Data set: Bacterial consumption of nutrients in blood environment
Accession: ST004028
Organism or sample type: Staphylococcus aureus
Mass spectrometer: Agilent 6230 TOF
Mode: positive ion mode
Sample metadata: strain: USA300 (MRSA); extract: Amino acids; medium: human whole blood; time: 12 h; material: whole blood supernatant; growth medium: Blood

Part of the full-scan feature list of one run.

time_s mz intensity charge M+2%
566 547.362 1.2e4 - -
566 578.771 7.9e3 - -
566 372.256 7.6e3 - -
566 360.977 6.6e3 - -
566 416.045 6.5e3 - -
566 678.707 6.4e3 - -
567 426.831 1.5e4 - -
567 113.005 1.1e4 - -
567 430.256 1.0e4 - -
567 357.249 8.4e3 - -
567 594.753 7.8e3 - -
567 114.898 6.5e3 - -
568 182.146 8.8e3 - -
569 400.124 2.8e4 - -
569 371.252 2.5e4 - -
569 575.490 2.0e4 - -
569 405.108 1.5e4 - -
569 311.127 1.1e4 - -
569 236.123 9.6e3 - -
569 158.150 9.5e3 - -
569 192.908 9.2e3 - -
569 231.099 7.6e3 - -
569 679.442 7.1e3 - -
570 274.089 2.4e4 - -
570 275.086 1.6e4 - -
570 497.265 1.1e4 1 -
570 292.130 9.4e3 - -
570 517.352 6.7e3 - -
571 321.148 8.5e3 - -
572 415.042 3.1e4 - -
572 156.045 2.3e4 - -
572 186.219 2.2e4 - -
572 69.041 1.8e4 - -
572 277.105 1.2e4 - -
572 112.891 1.1e4 - -
572 120.102 1.1e4 - -
572 358.979 9.4e3 - -
572 401.267 9.1e3 - -
572 453.211 7.8e3 - -
572 517.250 7.7e3 - -
572 298.129 7.5e3 - -
573 327.136 6.9e3 - -
573 504.338 6.7e3 - -
574 400.132 3.0e4 - -
574 257.112 2.2e4 - -
574 197.124 1.3e4 - -
574 460.317 7.9e3 - -
574 217.113 7.6e3 - -
574 266.165 7.5e3 - -
575 471.105 2.8e4 - -
575 417.040 1.9e4 - -
575 87.051 1.4e4 - -
575 365.161 9.2e3 - -
575 55.026 8.2e3 - -
575 124.012 7.5e3 - -
575 100.003 6.8e3 - -
576 311.136 1.1e4 - -
576 505.191 8.3e3 - -
577 157.054 1.6e4 - -
577 298.140 7.7e3 - -
578 140.071 3.3e4 - -
578 124.076 1.9e4 - -
578 157.044 1.7e4 - -
578 256.167 1.7e4 - -
578 447.140 1.6e4 - -
578 164.087 1.4e4 - -
578 401.123 1.4e4 - -
578 133.132 1.2e4 - -
578 497.256 9.8e3 - -
578 266.152 9.2e3 - -
578 169.087 7.1e3 - -
579 422.309 1.5e4 - -
579 429.307 1.1e4 - -
580 424.293 8.9e3 - -
580 141.037 7.9e3 - -
580 385.292 7.4e3 - -
580 387.106 6.6e3 - -
582 106.088 2.6e4 - -
583 197.130 1.3e4 - -
584 146.119 3.0e4 - -
584 124.087 1.9e4 - -
584 112.900 1.2e4 - -
587 155.131 1.0e4 - -
587 111.055 6.8e3 - -
589 124.021 7.2e3 - -
589 217.114 7.2e3 - -
590 429.313 9.8e3 - -
590 490.237 6.6e3 - -
592 261.143 6.9e3 - -
593 137.077 1.0e4 - -
594 197.126 1.8e4 - -
594 267.119 7.9e3 - -
596 229.161 3.7e4 - -
596 147.105 1.7e4 - -
596 230.172 7.6e3 - -
596 508.258 7.2e3 - -
597 125.067 8.3e3 - -
597 338.933 7.9e3 - -
598 300.976 1.4e4 - -
598 278.995 1.2e4 - -
598 321.140 7.2e3 - -
599 263.021 1.1e4 - -
599 316.950 8.7e3 - -
599 458.388 8.4e3 - -
600 295.218 8.5e3 - -
602 116.120 1.8e4 - -
605 541.259 6.5e3 - -
607 321.206 6.7e3 - -
608 258.152 2.4e4 - -
609 207.211 2.2e4 - -
611 355.286 7.5e3 - -
614 84.914 8.1e3 - -
614 96.924 7.7e3 - -
615 147.100 2.0e4 - -
619 322.199 6.6e3 - -
621 243.188 8.4e3 - -
622 300.974 2.0e4 - -
622 278.994 1.5e4 - -
622 285.001 1.3e4 - -
622 322.958 1.3e4 - -
622 148.123 8.3e3 - -
622 380.343 8.2e3 - -
622 321.203 7.2e3 - -
623 429.318 1.0e4 - -
624 242.040 3.0e4 - -
624 263.019 2.1e4 - -
624 526.435 6.9e3 - -
624 316.948 6.6e3 - -
625 482.410 9.2e3 - -
626 140.036 2.8e4 - -
626 384.159 1.4e4 - -
626 487.363 8.6e3 - -
626 214.138 7.8e3 - -
627 214.135 6.4e3 - -
628 209.108 6.7e3 - -
629 111.053 1.0e4 - -
629 130.099 6.6e3 - -
630 255.054 3.1e4 - -
630 585.276 8.0e3 - -
631 188.206 2.1e4 - -
632 164.999 2.3e4 - -
632 123.019 2.3e4 - -
632 181.111 1.9e4 - -
632 242.934 1.6e4 - -
632 258.908 1.3e4 - -
632 85.085 7.7e3 - -
634 541.253 6.5e3 - -
635 150.134 2.0e4 - -
635 188.208 1.8e4 - -
635 310.922 8.5e3 - -
635 226.960 8.0e3 - -
635 109.082 7.6e3 - -
635 485.271 7.4e3 - -
635 370.082 7.3e3 - -
635 274.883 6.6e3 - -
636 378.199 8.5e3 - -
637 116.075 7.0e3 - -
637 305.164 6.7e3 - -
639 298.135 3.4e4 1 -
639 88.110 2.4e4 - -
639 315.152 1.5e4 - -
639 322.195 7.9e3 - -
640 169.090 1.3e4 - -
640 214.058 1.3e4 - -
640 427.103 1.2e4 - -
641 182.123 7.4e3 - -
642 265.175 6.8e3 - -
643 507.225 7.6e3 - -
643 225.100 6.5e3 - -
643 241.160 6.4e3 - -
644 277.144 1.6e4 - -
644 399.250 1.0e4 - -
644 266.159 7.8e3 - -
644 305.161 7.1e3 - -
645 371.267 8.1e3 - -
646 304.088 1.0e4 - -
646 224.088 8.2e3 - -
646 490.228 7.5e3 - -
646 210.116 7.3e3 - -
646 604.391 7.2e3 2 -
646 305.167 7.2e3 - -
647 173.080 3.6e4 - -
647 178.129 3.5e4 - -
647 261.139 1.1e4 - -
647 355.279 8.7e3 - -
647 166.099 8.5e3 - -
647 293.173 6.9e3 - -
647 210.119 6.6e3 - -
647 353.139 6.6e3 - -
648 140.037 3.1e4 - -
648 131.121 2.2e4 - -
648 116.124 2.1e4 - -
648 87.061 1.7e4 - -
648 109.082 1.3e4 - -
648 72.086 8.3e3 - -
648 311.141 8.1e3 - -
649 189.057 3.7e4 - -
649 596.402 1.6e4 2 -
649 371.263 9.5e3 - -
649 311.135 7.8e3 - -
